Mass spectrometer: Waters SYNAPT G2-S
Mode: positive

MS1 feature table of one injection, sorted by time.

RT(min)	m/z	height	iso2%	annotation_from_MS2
0.61	129.014	1.1e4	-
0.69	140.068	2.2e4	-
0.69	241.128	3.7e3	-
0.69	109.076	3.5e3	-
0.75	144.103	6.1e6	-
0.75	182.057	5.7e4	-
0.75	160.097	4.1e4	-
0.75	138.055	1.2e4	-
0.75	212.102	7.3e3	-
0.75	130.086	6.2e3	-
0.75	180.894	3.6e3	-
0.83	142.086	1.0e5	-
0.83	153.066	5.8e4	-
0.83	114.066	2.8e4	-
0.83	146.081	2.4e4	-
0.83	100.076	1.8e4	-
0.83	116.071	1.1e4	-
0.83	230.123	9.2e3	-
0.83	128.071	8.9e3	-
0.83	158.128	8.1e3	-
0.83	231.097	7.1e3	-
0.83	277.091	5.9e3	-
0.83	169.060	5.3e3	-
0.83	123.055	5.1e3	-
0.83	125.071	5.1e3	-
0.83	228.097	4.7e3	-
0.83	101.060	4.7e3	-
0.83	173.092	4.4e3	-
0.83	156.077	4.4e3	-
0.83	245.076	3.4e3	-
0.89	144.065	4.4e4	-
0.89	262.164	1.5e4	-
0.89	322.037	4.7e3	-
0.89	164.920	4.1e3	-
0.95	215.016	2.8e5	1
0.95	236.997	3.1e4	-
0.95	218.138	1.5e4	-
0.95	252.971	6.8e3	-
0.95	132.987	6.3e3	-
0.95	230.989	5.7e3	-
1.03	203.081	2.5e4	-
1.03	393.981	1.8e4	-
1.03	423.006	1.7e4	-
1.03	221.091	1.5e4	-	C11H13N2O3+
1.03	175.086	1.2e4	-
1.03	201.955	7.2e3	-
1.03	240.108	7.1e3	-
1.03	130.065	6.9e3	-
1.03	153.040	6.3e3	-
1.03	158.060	5.2e3	-
1.03	226.068	4.2e3	-
1.03	404.996	3.6e3	-
1.03	132.044	3.4e3	-
1.09	146.081	3.2e4	-
1.09	212.053	4.7e3	-
1.17	344.057	2.4e4	-
1.17	136.076	2.2e4	-	C8H10NO+
1.17	204.134	2.1e4	-
1.17	290.133	1.6e4	-
1.17	312.115	1.2e4	-
1.17	123.044	1.1e4	-
1.17	119.049	1.1e4	-
1.17	165.055	1.0e4	-
1.17	182.081	1.0e4	-
1.17	226.118	1.0e4	-
1.17	147.044	6.8e3	-
1.17	272.123	5.1e3	-
1.17	297.107	4.9e3	-
1.17	173.055	4.6e3	-
1.17	303.068	3.8e3	-
1.23	202.053	8.8e4	6
1.23	139.003	1.9e4	-
1.23	123.068	1.9e4	-
1.23	262.037	1.2e4	-	C9H12NO6S+
1.23	167.056	1.1e4	-
1.23	152.032	6.1e3	-
1.23	157.013	5.2e3	-
1.23	306.001	5.1e3	-
1.23	310.100	4.5e3	-
1.23	270.107	4.0e3	-
1.23	231.083	3.7e3	-
1.31	170.092	2.7e4	-
1.31	580.218	3.4e3	-
1.31	245.160	3.4e3	-
1.36	174.123	1.0e5	-
1.36	241.154	4.9e4	2
1.36	151.061	2.3e4	-
1.36	136.039	2.1e4	-
1.36	326.086	1.4e4	-
1.36	340.101	7.3e3	-
1.36	154.050	6.4e3	-
1.36	150.055	4.7e3	-
1.36	348.067	3.6e3	-
1.42	153.066	1.8e5	-
1.42	367.148	6.6e4	-
1.42	330.059	9.0e3	-
1.42	389.130	8.9e3	-
1.42	247.107	7.4e3	-
1.42	173.078	6.8e3	-
1.42	110.060	4.1e3	-
1.42	261.097	3.5e3	-
1.50	182.067	3.8e4	-	C6H8N5O2+
1.50	168.063	1.2e4	-
1.50	144.065	1.2e4	-
1.50	166.049	7.0e3	-
1.50	184.060	4.8e3	-
1.50	148.039	4.0e3	-
1.56	276.143	4.5e4	-
1.56	247.128	3.6e4	-
1.56	257.112	2.8e4	-
1.56	343.062	2.0e4	-
1.56	239.100	1.4e4	-
1.56	232.063	6.9e3	-
1.56	353.083	6.7e3	-
1.56	149.022	5.2e3	-
1.56	269.110	4.8e3	-
1.56	184.096	4.5e3	-
1.64	260.148	4.3e4	-
1.64	218.138	3.6e4	-
1.64	203.081	2.6e4	-	C11H11N2O2+
1.64	407.114	1.9e4	-
1.64	175.086	1.2e4	-
1.64	157.076	6.0e3	-
1.64	122.024	5.6e3	-
1.64	159.065	4.8e3	-
1.64	295.087	3.7e3	-
1.64	169.061	3.5e3	-
1.64	212.102	3.5e3	-
1.69	160.075	9.4e3	-
1.69	253.116	4.1e3	-
1.69	311.123	3.9e3	-
1.69	150.091	3.6e3	-
1.77	167.056	5.9e4	-	C6H7N4O2+
1.77	252.072	5.9e4	-
1.77	384.113	5.9e4	-	C14H18N5O8+
1.77	384.186	4.3e4	-
1.77	262.164	3.7e4	-
1.77	288.143	2.7e4	-
1.77	166.072	2.3e4	-
1.77	226.118	2.0e4	-
1.77	154.050	1.4e4	-
1.77	223.105	1.4e4	-
1.77	269.159	1.1e4	-
1.77	245.149	1.0e4	-
1.77	201.073	9.6e3	-
1.77	110.035	9.4e3	-
1.77	224.066	5.8e3	-
1.77	150.055	5.7e3	-
1.77	212.090	5.6e3	-
1.77	244.128	4.2e3	-
1.83	367.148	3.7e5	-	C17H23N2O7+
1.83	118.086	4.3e4	-
1.83	227.102	3.5e4	-
1.83	247.107	3.2e4	-
1.83	166.086	2.6e4	-
1.83	230.101	2.5e4	-
1.83	103.054	2.4e4	-
1.83	340.101	2.3e4	-
1.83	121.084	1.8e4	-
1.83	116.071	1.4e4	-
1.83	349.139	1.4e4	-
1.83	199.107	1.3e4	-
1.83	204.086	1.1e4	-
1.83	112.051	1.1e4	-
1.83	137.045	1.1e4	-
1.83	169.097	1.0e4	-
1.83	209.092	8.5e3	-
1.83	256.117	8.3e3	-
1.83	331.128	8.1e3	-
1.83	192.065	7.9e3	-
1.83	366.175	7.5e3	-
1.83	267.077	7.5e3	-
1.83	211.107	7.4e3	-
1.83	132.065	6.3e3	-
1.83	124.076	6.1e3	-
1.83	127.039	5.7e3	-
1.83	200.128	5.3e3	-
1.83	325.052	4.3e3	-
1.89	180.088	4.2e5	-
1.89	290.159	2.0e5	-
1.89	181.072	1.7e5	-
1.89	302.158	9.2e4	-
1.89	221.091	4.0e4	-
1.89	182.078	3.1e4	-
1.89	175.086	3.1e4	-
1.89	184.096	1.6e4	-
1.89	401.139	1.6e4	-
1.89	303.094	1.4e4	-
1.89	158.060	8.2e3	-
1.89	170.081	6.7e3	-
1.89	213.074	6.0e3	-
1.89	297.143	4.5e3	-
1.89	226.068	4.5e3	-
1.89	254.100	4.4e3	-
1.98	247.128	2.7e5	-
1.98	207.110	2.5e5	-
1.98	201.123	1.5e5	-
1.98	126.092	1.4e5	-
1.98	302.195	7.9e4	-
1.98	132.045	5.9e4	-
1.98	367.062	2.6e4	-
1.98	136.062	2.5e4	-
1.98	129.055	2.3e4	-
1.98	148.112	2.2e4	-
1.98	229.117	1.9e4	-
1.98	269.110	1.5e4	-
1.98	164.070	1.0e4	-
1.98	199.021	1.0e4	-
1.98	362.154	9.4e3	-
1.98	274.164	9.0e3	-
1.98	237.123	8.5e3	-
1.98	274.091	7.0e3	-
1.98	283.164	5.8e3	-
1.98	230.120	5.5e3	-
1.98	213.123	5.4e3	-
1.98	219.112	5.1e3	-
1.98	292.102	4.1e3	-
1.98	155.070	3.9e3	-
2.04	188.071	2.2e6	-
2.04	146.060	1.0e6	-
2.04	118.065	2.9e5	-
2.04	205.097	1.7e5	-
2.04	170.060	1.3e5	-
2.04	159.092	6.2e4	-
2.04	132.102	5.8e4	-
2.04	360.200	3.1e4	-
2.04	115.054	2.7e4	-
2.04	277.116	2.4e4	-
2.04	399.125	2.3e4	-
2.04	259.114	2.0e4	-
2.04	286.139	2.0e4	-
2.04	130.065	1.7e4	-
2.04	283.128	1.2e4	-
2.04	196.096	1.2e4	-
2.04	255.133	9.4e3	-
2.04	117.071	8.5e3	-
2.04	344.206	8.5e3	-
2.04	198.112	7.9e3	-
2.04	123.044	7.2e3	-
2.04	240.122	6.4e3	-
2.04	243.084	6.3e3	-
2.04	209.128	6.2e3	-
2.04	197.092	6.2e3	-
2.04	127.051	6.1e3	-
2.04	145.063	5.7e3	-
2.04	172.097	5.3e3	-
2.04	238.106	4.1e3	-
2.04	255.083	3.7e3	-
2.04	267.133	3.6e3	-
2.12	211.057	8.8e4	-
2.12	162.055	7.1e4	-
2.12	235.107	5.2e4	-
2.12	316.174	4.9e4	-
2.12	144.044	4.8e4	-
2.12	222.073	2.7e4	-
2.12	152.034	1.9e4	-
2.12	318.099	1.6e4	-
2.12	180.100	1.3e4	-
2.12	183.112	9.2e3	-
2.12	269.149	8.8e3	-
2.12	251.137	8.4e3	-
2.12	312.155	8.3e3	-
2.12	165.054	6.4e3	-
2.12	270.133	6.0e3	-
2.12	204.064	5.6e3	-
2.12	195.064	3.8e3	-
2.12	134.097	3.8e3	-
2.18	317.120	8.8e4	-
2.18	288.180	6.3e4	-
2.18	166.086	3.6e4	-
2.18	244.154	1.8e4	-
2.18	387.160	8.2e3	-
2.18	156.102	7.7e3	-
2.18	327.140	7.2e3	-
2.18	241.104	7.1e3	-
2.18	197.079	6.7e3	-
2.18	252.084	4.9e3	-
2.18	403.156	4.4e3	-
2.18	181.086	4.4e3	-
2.18	429.171	4.1e3	-
2.18	194.080	3.7e3	-
2.18	185.080	3.6e3	-
2.18	153.054	3.4e3	-
2.26	385.145	3.3e4	-
2.26	255.102	2.4e4	-
2.26	381.114	1.7e4	-
2.26	229.155	1.7e4	-
2.26	177.055	1.1e4	-
2.26	147.044	8.0e3	-
2.26	325.125	6.1e3	-
2.26	192.065	5.8e3	-
2.26	192.104	5.5e3	-
2.26	304.210	4.5e3	-
2.26	133.102	4.5e3	-
2.26	135.081	3.9e3	-
2.26	119.086	3.8e3	-
2.26	427.192	3.6e3	-
2.32	243.133	1.2e5	-	C11H19N2O4+
2.32	330.190	6.1e4	-
2.32	245.091	6.0e4	-
2.32	130.066	5.0e4	-
2.32	395.093	2.9e4	-
2.32	383.129	2.7e4	-
2.32	134.060	2.2e4	-
2.32	220.060	1.3e4	-
2.32	401.140	1.3e4	-
2.32	219.062	1.1e4	-
2.32	137.060	7.2e3	-
2.32	276.125	7.1e3	-
2.32	179.070	6.9e3	-
2.32	207.064	4.8e3	-
2.32	163.075	4.3e3	-
2.38	287.099	2.5e6	-
2.38	130.050	1.7e6	-
2.38	265.116	1.0e6	-	C13H17N2O4+
2.38	248.091	3.0e5	-
2.38	136.076	2.5e5	-
2.38	129.066	2.2e5	-
2.38	247.107	1.7e5	-
2.38	147.077	1.1e5	-
2.38	220.096	3.8e4	-
2.38	118.065	2.9e4	-
2.38	102.055	2.6e4	-
2.38	300.180	1.9e4	-
2.38	105.034	1.1e4	-
2.38	271.076	5.5e3	-
2.46	397.108	2.6e4	-
2.46	229.104	2.6e4	-
2.46	340.174	1.8e4	-
2.46	221.078	1.3e4	-
2.46	267.120	1.3e4	-
2.46	210.112	9.0e3	-
2.46	350.085	8.8e3	-
2.46	225.123	7.3e3	-
2.46	359.131	5.7e3	-
2.46	202.047	4.8e3	-
2.46	183.101	4.1e3	-
2.46	441.171	3.7e3	-
2.46	262.108	3.6e3	-
2.52	371.166	2.2e4	-
2.52	283.114	1.7e4	-
2.52	223.094	1.5e4	-
2.52	326.195	1.5e4	-
2.52	425.176	7.9e3	-
2.52	152.071	6.8e3	-
2.52	346.220	5.9e3	-
2.52	346.130	5.6e3	-
2.52	371.130	4.5e3	-
2.52	139.075	4.2e3	-
2.52	165.091	4.1e3	-
2.52	385.108	3.6e3	-
2.60	302.195	8.5e4	-
2.60	332.205	1.6e4	-
2.60	316.210	1.6e4	-
2.60	199.021	9.4e3	-
2.60	269.135	7.5e3	-
2.60	309.130	6.3e3	-
2.60	282.168	5.2e3	-
2.60	307.115	3.8e3	-
2.66	225.109	3.5e5	-
2.66	206.078	7.5e4	-
2.66	135.044	4.5e4	-
2.66	146.060	3.0e4	-
2.66	239.088	2.6e4	-
2.66	411.161	2.4e4	-
2.66	149.096	1.5e4	-
2.66	367.135	1.1e4	-
2.66	196.094	1.0e4	-
2.66	167.107	6.6e3	-
2.66	195.063	6.4e3	-
2.66	107.086	5.4e3	-
2.66	128.050	5.2e3	-
2.66	107.049	4.8e3	-
2.66	235.131	4.6e3	-
2.66	249.110	4.5e3	-
2.66	121.101	4.3e3	-
2.66	239.105	3.9e3	-
2.66	405.169	3.8e3	-
2.66	131.086	3.6e3	-
2.74	241.104	4.9e4	-
2.74	334.090	1.4e4	-
2.74	369.150	1.1e4	-
2.74	266.102	8.8e3	-
2.74	201.112	8.0e3	-
2.74	355.171	7.9e3	-
2.74	373.145	7.5e3	-
2.74	387.125	6.3e3	-
2.74	242.079	4.7e3	-
2.74	197.115	3.5e3	-
2.74	339.179	3.5e3	-
2.80	423.160	7.2e3	-
2.80	191.106	5.9e3	-
2.80	297.143	5.2e3	-
2.80	163.112	3.4e3	-
2.86	374.083	3.2e5	-
2.86	130.065	2.5e5	-
2.86	235.169	1.3e5	-
2.86	177.127	3.9e4	-
2.86	451.192	2.9e4	-
2.86	411.199	2.3e4	-
